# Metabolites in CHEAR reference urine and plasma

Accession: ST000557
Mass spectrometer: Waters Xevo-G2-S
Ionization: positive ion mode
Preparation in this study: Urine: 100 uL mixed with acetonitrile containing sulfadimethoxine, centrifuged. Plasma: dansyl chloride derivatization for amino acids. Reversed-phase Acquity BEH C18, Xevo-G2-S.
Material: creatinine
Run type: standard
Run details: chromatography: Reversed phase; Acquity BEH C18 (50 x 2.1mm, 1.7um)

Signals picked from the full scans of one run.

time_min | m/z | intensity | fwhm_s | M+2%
4.66 | 194.116 | 1.8e2 | 21 | -
4.66 | 229.151 | 1.7e2 | 5 | -
4.69 | 110.521 | 9.1e2 | 20 | -
4.69 | 109.030 | 2.0e2 | 6 | -
4.69 | 99.514 | 1.7e2 | 10 | -
4.71 | 242.301 | 2.0e2 | 13 | -
4.74 | 111.020 | 1.0e3 | 64 | -
4.76 | 110.152 | 2.8e2 | 8 | -
4.78 | 279.101 | 3.9e2 | 6 | -
4.80 | 144.988 | 5.7e2 | 6 | -
4.80 | 337.105 | 1.6e2 | 23 | -
4.81 | 98.507 | 7.4e2 | 7 | -
4.81 | 102.037 | 4.6e2 | 27 | -
4.81 | 180.992 | 1.7e2 | 5 | -
4.83 | 137.976 | 2.8e2 | 13 | -
4.85 | 98.516 | 7.4e2 | 16 | -
4.85 | 112.022 | 3.5e2 | 11 | -
4.86 | 242.289 | 9.5e2 | 7 | -
4.86 | 183.988 | 2.0e2 | 6 | -
4.90 | 139.990 | 3.4e2 | 6 | -
4.91 | 223.981 | 2.8e2 | 5 | -
4.93 | 141.965 | 7.9e2 | 10 | -
4.95 | 154.991 | 3.8e2 | 6 | -
4.95 | 229.143 | 3.3e2 | 8 | -
4.95 | 90.011 | 2.1e2 | 6 | -
4.96 | 144.984 | 8.2e2 | 6 | -
4.96 | 243.293 | 2.0e2 | 10 | -
4.96 | 158.963 | 1.7e2 | 11 | -
4.99 | 144.978 | 5.7e2 | 20 | -
4.99 | 111.028 | 3.2e2 | 9 | -
4.99 | 229.148 | 2.5e2 | 9 | -
4.99 | 139.985 | 2.4e2 | 14 | -
5.00 | 111.013 | 2.6e2 | 9 | -
5.00 | 282.916 | 2.3e2 | 9 | -
5.00 | 193.935 | 1.8e2 | 8 | -
5.02 | 109.022 | 4.0e2 | 18 | -
5.04 | 110.530 | 2.9e2 | 12 | -
5.05 | 279.090 | 4.9e2 | 9 | -
5.05 | 194.119 | 2.5e2 | 5 | -
5.05 | 171.150 | 1.7e2 | 11 | -
5.07 | 146.984 | 3.6e2 | 17 | -
5.09 | 113.965 | 3.5e2 | 17 | -
5.09 | 133.066 | 2.1e2 | 21 | -
5.10 | 144.981 | 8.2e2 | 7 | -
5.10 | 110.151 | 2.1e2 | 8 | -
5.10 | 96.956 | 1.8e2 | 10 | -
5.10 | 133.061 | 1.6e2 | 14 | -
5.12 | 98.984 | 3.7e2 | 33 | -
5.12 | 112.024 | 1.9e2 | 13 | -
5.14 | 110.523 | 9.0e2 | 7 | -
5.14 | 182.961 | 1.8e2 | 13 | -
5.21 | 194.113 | 2.6e2 | 9 | -
5.22 | 144.983 | 8.4e2 | 10 | -
5.22 | 194.117 | 2.4e2 | 17 | -
5.22 | 88.510 | 1.6e2 | 8 | -
5.26 | 110.521 | 8.8e2 | 11 | -
5.26 | 109.019 | 5.4e2 | 6 | -
5.26 | 133.064 | 1.9e2 | 10 | -
5.27 | 112.017 | 4.3e2 | 26 | -
5.27 | 125.990 | 2.0e2 | 13 | -
5.27 | 138.995 | 2.0e2 | 6 | -
5.27 | 183.987 | 1.7e2 | 14 | -
5.27 | 154.978 | 1.6e2 | 4 | -
5.30 | 167.015 | 1.8e2 | 16 | -
5.31 | 144.990 | 4.0e2 | 12 | -
5.31 | 243.280 | 2.0e2 | 6 | -
5.33 | 110.526 | 5.9e2 | 9 | -
5.36 | 110.161 | 1.6e2 | 8 | -
5.38 | 110.517 | 5.4e2 | 16 | -
5.38 | 167.006 | 2.2e2 | 6 | -
5.38 | 141.983 | 2.1e2 | 9 | -
5.40 | 144.986 | 6.6e2 | 5 | -
5.40 | 279.096 | 5.7e2 | 12 | -
5.41 | 111.022 | 9.4e2 | 7 | -
5.43 | 139.987 | 2.6e2 | 9 | -
5.43 | 241.886 | 1.7e2 | 51 | -
5.45 | 125.985 | 2.9e2 | 6 | -
5.45 | 279.075 | 2.5e2 | 6 | -
5.45 | 154.988 | 1.8e2 | 10 | -
5.46 | 110.149 | 2.8e2 | 8 | -
5.48 | 113.968 | 2.9e2 | 30 | -
5.50 | 90.009 | 2.4e2 | 21 | -
5.50 | 99.512 | 2.3e2 | 23 | -
5.50 | 98.988 | 1.9e2 | 29 | -
5.50 | 90.510 | 1.9e2 | 5 | -
5.52 | 146.978 | 3.7e2 | 7 | -
5.52 | 102.042 | 1.7e2 | 11 | -
5.55 | 111.027 | 3.3e2 | 9 | -
5.55 | 110.157 | 3.1e2 | 10 | -
5.55 | 229.139 | 2.8e2 | 33 | -
5.55 | 133.060 | 1.6e2 | 21 | -
5.57 | 98.512 | 1.5e3 | 88 | -
5.57 | 193.934 | 1.7e2 | 16 | -
5.60 | 103.956 | 1.9e2 | 14 | -
5.62 | 144.993 | 2.6e2 | 9 | -
5.62 | 183.988 | 1.8e2 | 10 | -
5.64 | 171.148 | 1.9e2 | 18 | -
5.66 | 144.982 | 8.3e2 | 22 | -
5.67 | 110.154 | 3.4e2 | 11 | -
5.69 | 109.024 | 3.7e2 | 23 | -
5.69 | 279.110 | 2.5e2 | 13 | -
5.69 | 229.154 | 2.0e2 | 5 | -
5.69 | 234.957 | 1.8e2 | 13 | -
5.71 | 98.516 | 8.0e2 | 9 | -
5.71 | 174.089 | 1.6e2 | 11 | -
5.71 | 224.000 | 1.6e2 | 8 | -
5.72 | 81.515 | 1.9e2 | 12 | -
5.74 | 242.271 | 3.1e2 | 11 | -
5.74 | 154.996 | 1.9e2 | 8 | -
5.76 | 139.990 | 2.7e2 | 24 | -
5.77 | 182.960 | 4.3e2 | 21 | -
5.77 | 90.506 | 1.8e2 | 10 | -
5.81 | 112.022 | 2.8e2 | 8 | -
5.82 | 194.112 | 2.2e2 | 14 | -
5.82 | 139.981 | 1.7e2 | 11 | -
5.84 | 112.013 | 1.8e2 | 8 | -
5.84 | 234.962 | 1.7e2 | 8 | -
5.86 | 98.986 | 2.9e2 | 13 | -
5.86 | 234.949 | 1.9e2 | 6 | -
5.86 | 99.511 | 1.8e2 | 7 | -
5.87 | 102.034 | 1.1e3 | 37 | -
5.89 | 90.009 | 2.7e2 | 9 | -
5.89 | 102.534 | 2.2e2 | 9 | -
5.91 | 109.014 | 1.6e2 | 10 | -
5.93 | 144.987 | 4.7e2 | 18 | -
5.95 | 144.982 | 8.2e2 | 42 | -
5.95 | 146.984 | 3.7e2 | 25 | -
5.95 | 81.515 | 2.3e2 | 6 | -
5.96 | 113.963 | 4.0e2 | 41 | -
5.96 | 194.119 | 1.6e2 | 5 | -
5.98 | 154.999 | 1.6e2 | 14 | -
6.00 | 111.018 | 7.0e2 | 9 | -
6.00 | 182.964 | 3.5e2 | 5 | -
6.02 | 279.093 | 5.1e2 | 5 | -
6.05 | 99.010 | 1.7e2 | 17 | -
6.07 | 144.994 | 1.9e2 | 11 | -
6.07 | 182.955 | 1.7e2 | 20 | -
6.08 | 102.030 | 8.4e2 | 6 | -
6.08 | 102.040 | 5.4e2 | 5 | -
6.08 | 81.523 | 2.9e2 | 12 | -
6.08 | 180.990 | 2.1e2 | 9 | -
6.12 | 154.991 | 3.0e2 | 11 | -
6.12 | 223.992 | 2.2e2 | 26 | -
6.13 | 110.523 | 7.8e2 | 18 | -
6.13 | 90.009 | 3.0e2 | 6 | -
6.13 | 223.986 | 2.5e2 | 7 | -
6.13 | 90.524 | 2.4e2 | 7 | -
6.13 | 98.988 | 2.4e2 | 20 | -
6.15 | 102.535 | 2.3e2 | 4 | -
6.17 | 193.925 | 1.9e2 | 8 | -
6.18 | 110.154 | 2.6e2 | 13 | -
6.18 | 195.994 | 2.0e2 | 38 | -
6.18 | 178.989 | 1.7e2 | 26 | -
6.20 | 102.026 | 2.5e2 | 9 | -
6.20 | 81.514 | 2.0e2 | 14 | -
6.20 | 142.109 | 1.6e2 | 10 | -
6.22 | 194.118 | 3.4e2 | 20 | -
6.22 | 193.931 | 2.1e2 | 12 | -
6.24 | 133.066 | 2.3e2 | 8 | -
6.26 | 229.143 | 2.8e2 | 17 | -
6.26 | 234.952 | 2.3e2 | 23 | -
6.26 | 109.031 | 1.9e2 | 5 | -
6.26 | 172.949 | 1.7e2 | 10 | -
6.27 | 110.151 | 3.4e2 | 6 | -
6.27 | 154.987 | 1.9e2 | 9 | -
6.27 | 242.266 | 1.8e2 | 8 | -
6.27 | 96.958 | 1.7e2 | 6 | -
6.29 | 172.954 | 2.0e2 | 27 | -
6.29 | 103.957 | 1.9e2 | 16 | -
6.31 | 111.014 | 3.0e2 | 7 | -
6.32 | 242.283 | 8.6e2 | 45 | -
6.32 | 110.517 | 4.1e2 | 9 | -
6.32 | 99.013 | 3.7e2 | 12 | -
6.32 | 279.080 | 3.0e2 | 8 | -
6.32 | 243.283 | 2.0e2 | 11 | -
6.34 | 146.978 | 2.9e2 | 13 | -
6.34 | 172.961 | 2.3e2 | 3 | -
6.34 | 139.961 | 1.7e2 | 13 | -
6.36 | 182.961 | 2.9e2 | 11 | -
6.36 | 146.972 | 1.8e2 | 10 | -
6.37 | 102.040 | 5.4e2 | 5 | -
6.37 | 109.023 | 4.4e2 | 27 | -
6.37 | 221.025 | 2.4e2 | 8 | -
6.39 | 110.526 | 5.5e2 | 6 | -
6.39 | 167.017 | 2.6e2 | 12 | -
6.39 | 112.012 | 2.0e2 | 12 | -
6.39 | 142.963 | 1.8e2 | 12 | -
6.41 | 137.966 | 1.6e2 | 7 | -
6.43 | 279.094 | 5.4e2 | 25 | -
6.43 | 110.154 | 4.0e2 | 10 | -
6.43 | 234.961 | 2.4e2 | 12 | -
6.43 | 223.986 | 2.3e2 | 17 | -
6.46 | 229.138 | 2.8e2 | 14 | -
6.46 | 146.982 | 2.8e2 | 17 | -
6.46 | 154.983 | 1.8e2 | 5 | -
6.49 | 167.011 | 3.1e2 | 3 | -
6.51 | 111.522 | 1.9e2 | 14 | -
6.51 | 138.992 | 1.8e2 | 12 | -
6.53 | 194.126 | 1.7e2 | 12 | -
6.53 | 122.549 | 1.6e2 | 7 | -
